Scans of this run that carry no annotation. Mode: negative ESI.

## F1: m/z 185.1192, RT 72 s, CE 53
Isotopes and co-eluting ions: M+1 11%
59.0136 (100), 91.9753 (15), 107.0518 (17), 109.9572 (11)

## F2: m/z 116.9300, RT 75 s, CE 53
52.9104 (14), 99.9269 (100), 112.0547 (15), 116.9300 (66)

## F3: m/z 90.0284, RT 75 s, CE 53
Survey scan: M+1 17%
50.8758 (63), 53.7116 (61), 66.0876 (69), 67.5040 (62), 67.7825 (67), 79.2489 (74), 85.7351 (64), 90.0285 (100)

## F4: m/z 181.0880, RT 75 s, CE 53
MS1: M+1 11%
53.0511 (6), 66.0793 (6), 89.0841 (6), 91.9757 (11), 137.0986 (100), 153.1197 (6), 181.0880 (19)

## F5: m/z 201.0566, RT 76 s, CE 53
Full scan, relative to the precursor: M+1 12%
52.9358 (21), 83.0194 (21), 88.9395 (22), 91.9749 (25), 158.0703 (100)

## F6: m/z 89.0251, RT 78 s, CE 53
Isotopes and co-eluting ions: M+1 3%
60.9969 (2), 61.9582 (2), 71.0138 (4), 89.0251 (100)

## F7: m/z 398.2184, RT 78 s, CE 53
60.9464 (86), 114.8822 (98), 236.9253 (100), 249.2605 (91)

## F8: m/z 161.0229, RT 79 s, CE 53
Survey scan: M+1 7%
51.0282 (44), 60.9272 (47), 74.0119 (100), 91.9733 (70), 92.0513 (52), 122.0146 (72), 158.1846 (59)

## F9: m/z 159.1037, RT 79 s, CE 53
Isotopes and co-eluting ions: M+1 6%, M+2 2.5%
63.4136 (64), 76.0032 (71), 80.4795 (77), 81.1151 (84), 91.9755 (100), 118.6451 (80), 155.6817 (81)

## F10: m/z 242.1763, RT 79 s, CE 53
73.0084 (1), 74.0121 (6), 94.0186 (2), 121.0112 (3), 122.0143 (19), 142.0202 (5), 161.0231 (12), 162.0265 (100), 197.1766 (1), 242.1770 (3)

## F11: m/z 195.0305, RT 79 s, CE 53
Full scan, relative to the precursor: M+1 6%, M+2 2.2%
75.0649 (55), 83.0810 (53), 91.9757 (60), 151.0415 (100), 195.0316 (83)

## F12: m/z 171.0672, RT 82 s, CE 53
87.8680 (97), 91.9742 (97), 107.1319 (99), 129.1637 (93), 160.0444 (100)

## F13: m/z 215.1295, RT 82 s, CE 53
59.0838 (48), 59.5001 (45), 61.2115 (50), 62.3409 (49), 70.7005 (60), 78.9194 (100), 81.5364 (50), 83.3539 (50), 99.1536 (59), 152.1004 (56)

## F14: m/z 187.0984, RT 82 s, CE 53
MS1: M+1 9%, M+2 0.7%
57.0344 (6), 65.0035 (3), 97.0669 (14), 123.0830 (8), 125.0985 (100), 143.0513 (14), 187.0984 (72)

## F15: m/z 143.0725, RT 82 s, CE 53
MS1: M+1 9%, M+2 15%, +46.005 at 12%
55.8965 (6), 99.0463 (10), 125.0620 (8), 143.0726 (100)

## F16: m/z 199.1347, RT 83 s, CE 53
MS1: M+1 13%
57.0261 (3), 68.0049 (3), 71.0140 (4), 99.0098 (3), 111.0834 (5), 115.1304 (3), 155.1456 (5), 164.7978 (3), 199.1348 (100)

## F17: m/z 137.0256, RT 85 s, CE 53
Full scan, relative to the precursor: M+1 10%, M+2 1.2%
65.0397 (7), 93.0354 (100), 137.0257 (15)

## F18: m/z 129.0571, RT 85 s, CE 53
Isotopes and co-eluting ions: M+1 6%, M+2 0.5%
85.0302 (12), 91.9748 (6), 129.0572 (100)

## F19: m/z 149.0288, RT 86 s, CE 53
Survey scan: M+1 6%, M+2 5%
57.0345 (7), 72.9931 (6), 91.9757 (7), 101.0255 (25), 145.9356 (8), 149.0286 (100)

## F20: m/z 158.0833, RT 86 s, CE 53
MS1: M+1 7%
74.0249 (100), 75.8898 (3), 77.0869 (3), 114.0939 (9), 116.0735 (5), 117.9927 (4), 134.8436 (3), 158.0832 (24)

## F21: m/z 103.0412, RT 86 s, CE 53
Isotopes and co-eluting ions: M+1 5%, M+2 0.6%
57.0344 (34), 58.0378 (100), 85.0481 (5), 86.0334 (7), 97.9445 (5)

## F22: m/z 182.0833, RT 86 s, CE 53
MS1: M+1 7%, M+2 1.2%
74.0249 (6), 136.0782 (11), 138.0937 (30), 179.0333 (2), 182.0832 (100)

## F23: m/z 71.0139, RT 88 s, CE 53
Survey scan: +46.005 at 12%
71.0140 (100)

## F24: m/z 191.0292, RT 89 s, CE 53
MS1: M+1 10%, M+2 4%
57.9755 (100), 91.9743 (1), 96.9083 (1), 191.0294 (36)

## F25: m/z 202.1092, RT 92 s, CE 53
79.9578 (38), 80.9573 (3), 91.9742 (2), 106.0439 (9), 107.0471 (28), 121.0675 (11), 122.0707 (100), 202.1088 (3)

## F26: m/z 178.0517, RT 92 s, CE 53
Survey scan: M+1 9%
56.0141 (2), 102.0361 (1), 132.0468 (5), 134.0625 (98), 178.0519 (100)

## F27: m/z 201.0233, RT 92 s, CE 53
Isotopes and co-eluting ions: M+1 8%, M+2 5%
79.9577 (37), 80.9655 (3), 106.0436 (22), 108.0229 (2), 121.0672 (100), 201.0236 (50)

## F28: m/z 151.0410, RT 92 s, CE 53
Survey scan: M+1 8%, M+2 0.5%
82.0065 (4), 83.0100 (4), 91.9748 (4), 92.0225 (7), 92.0280 (9), 93.0310 (35), 95.0148 (23), 96.0182 (34), 108.0230 (18), 109.0263 (43), 122.0341 (4), 124.0138 (7), 136.0178 (17), 137.0213 (100)

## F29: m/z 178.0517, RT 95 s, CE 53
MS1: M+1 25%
55.8937 (4), 55.9106 (4), 56.0531 (3), 79.9578 (100), 80.9657 (10), 98.9922 (9), 135.0657 (10)

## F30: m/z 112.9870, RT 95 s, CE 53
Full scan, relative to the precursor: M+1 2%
68.9958 (100), 112.9871 (4)

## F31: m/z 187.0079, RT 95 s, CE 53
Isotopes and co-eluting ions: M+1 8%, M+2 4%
79.9577 (24), 80.9655 (2), 95.0510 (2), 106.0437 (4), 107.0516 (100), 115.0222 (5), 123.0468 (4), 187.0080 (25)

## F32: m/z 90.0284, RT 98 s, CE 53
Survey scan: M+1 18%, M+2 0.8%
72.0173 (3), 88.0130 (2), 90.0286 (100)

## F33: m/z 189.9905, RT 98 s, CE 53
78.8769 (10), 79.9575 (18), 93.8840 (9), 109.0259 (20), 110.0344 (100), 189.9903 (24)

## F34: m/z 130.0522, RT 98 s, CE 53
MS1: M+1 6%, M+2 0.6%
58.0298 (6), 74.0250 (100), 86.0617 (7), 88.0410 (13), 130.0522 (16)

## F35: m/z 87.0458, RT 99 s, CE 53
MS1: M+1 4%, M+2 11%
69.0345 (10), 75.9781 (1), 87.0458 (100)

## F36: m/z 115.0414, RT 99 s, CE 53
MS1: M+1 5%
74.1005 (16), 103.9863 (15), 115.0416 (100)

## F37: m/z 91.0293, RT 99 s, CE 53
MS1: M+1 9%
50.2980 (2), 60.3798 (2), 87.1603 (3), 91.0293 (100)

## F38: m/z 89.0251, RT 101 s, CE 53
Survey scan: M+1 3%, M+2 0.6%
71.0140 (3), 87.0094 (2), 89.0251 (100)

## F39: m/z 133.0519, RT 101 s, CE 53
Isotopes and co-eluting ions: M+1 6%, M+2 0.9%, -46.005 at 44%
72.9933 (79), 75.0090 (54), 87.0458 (2), 133.0520 (100)

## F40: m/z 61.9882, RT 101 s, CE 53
61.9884 (100)

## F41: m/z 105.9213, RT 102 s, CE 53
52.1556 (1), 54.3386 (1), 56.7150 (1), 58.3036 (1), 65.3371 (1), 75.9934 (1), 82.4963 (1), 82.9894 (1), 90.8426 (1), 105.9214 (100)

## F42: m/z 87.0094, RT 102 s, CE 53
63.4191 (22), 69.0346 (81), 73.3445 (24), 85.4512 (21), 87.0094 (100)

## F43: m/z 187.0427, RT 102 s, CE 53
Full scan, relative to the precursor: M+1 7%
67.0080 (4), 79.9576 (21), 91.9735 (4), 107.0515 (74), 115.0222 (100), 181.8637 (5), 187.0427 (83)

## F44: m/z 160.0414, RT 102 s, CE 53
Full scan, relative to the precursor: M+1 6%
57.0833 (4), 72.0807 (4), 80.9280 (4), 88.0412 (9), 116.9500 (5), 131.0391 (7), 132.0464 (6), 160.0417 (100)

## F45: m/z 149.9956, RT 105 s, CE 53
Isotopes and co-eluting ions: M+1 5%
50.7844 (74), 51.7909 (82), 59.3398 (81), 78.2686 (89), 117.5776 (82), 128.5566 (100)

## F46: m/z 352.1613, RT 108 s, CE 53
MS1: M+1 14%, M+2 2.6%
91.9720 (97), 91.9771 (100), 115.1201 (79), 249.8698 (90)

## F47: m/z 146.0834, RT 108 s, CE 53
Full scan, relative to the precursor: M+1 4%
71.0503 (100), 74.9967 (19), 75.0964 (23), 75.9699 (21), 91.9739 (30), 99.0461 (19), 142.9320 (24), 146.0833 (69)

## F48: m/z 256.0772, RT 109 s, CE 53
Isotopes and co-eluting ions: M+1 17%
54.2798 (77), 78.3421 (86), 91.9747 (100), 187.3895 (99), 243.4921 (96)

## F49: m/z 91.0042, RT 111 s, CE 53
53.3185 (100), 62.7376 (93), 79.8168 (95)

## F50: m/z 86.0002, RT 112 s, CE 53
51.1699 (19), 52.6381 (23), 54.0174 (18), 83.2826 (21), 86.0001 (100)

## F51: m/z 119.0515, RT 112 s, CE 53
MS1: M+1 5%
57.1746 (22), 68.1246 (22), 75.3407 (23), 78.0398 (25), 91.9749 (40), 119.0517 (100)

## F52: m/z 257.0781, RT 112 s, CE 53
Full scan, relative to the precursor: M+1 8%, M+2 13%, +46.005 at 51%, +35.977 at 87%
54.0070 (74), 58.0464 (59), 63.9774 (64), 73.0672 (70), 89.0326 (100), 238.8595 (76)

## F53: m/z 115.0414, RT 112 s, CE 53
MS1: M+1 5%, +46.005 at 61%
59.0137 (31), 71.0503 (73), 73.0298 (80), 99.9268 (100), 103.1095 (34)

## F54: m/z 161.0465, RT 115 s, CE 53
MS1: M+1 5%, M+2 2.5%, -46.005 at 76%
87.0094 (100), 99.0464 (9), 161.0467 (10)

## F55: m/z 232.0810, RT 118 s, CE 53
74.0249 (100), 75.0286 (46), 91.9738 (37), 152.0447 (88)

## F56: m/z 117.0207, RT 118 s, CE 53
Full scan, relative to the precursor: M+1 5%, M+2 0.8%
56.0221 (16), 73.0298 (36), 74.0331 (100), 79.0655 (6), 91.9756 (7)

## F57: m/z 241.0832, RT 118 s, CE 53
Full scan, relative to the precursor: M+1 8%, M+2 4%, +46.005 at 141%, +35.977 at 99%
55.0081 (25), 91.9761 (52), 144.8141 (30), 161.0234 (60), 172.9135 (29), 241.0831 (100)

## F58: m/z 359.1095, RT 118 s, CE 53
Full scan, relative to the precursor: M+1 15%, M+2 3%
66.0299 (62), 73.0300 (88), 87.0959 (66), 91.9754 (100), 101.9049 (66), 116.0640 (70), 204.9493 (64), 349.7289 (73)

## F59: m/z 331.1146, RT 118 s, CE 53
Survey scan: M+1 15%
64.8822 (27), 89.0252 (100), 111.1004 (33), 302.3322 (28), 309.0257 (31), 326.7766 (31)

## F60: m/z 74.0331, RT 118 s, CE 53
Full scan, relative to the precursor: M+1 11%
56.0221 (16), 56.2022 (5), 57.3382 (6), 70.2522 (6), 74.0330 (100)

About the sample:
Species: Rattus norvegicus
MS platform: Thermo Q Exactive Orbitrap
Sample: time: 3 weeks treatment; material: serum; dose: 15 mg/kg/day; health: control (group housed); treatment: fluoxetine; group: Control
Study: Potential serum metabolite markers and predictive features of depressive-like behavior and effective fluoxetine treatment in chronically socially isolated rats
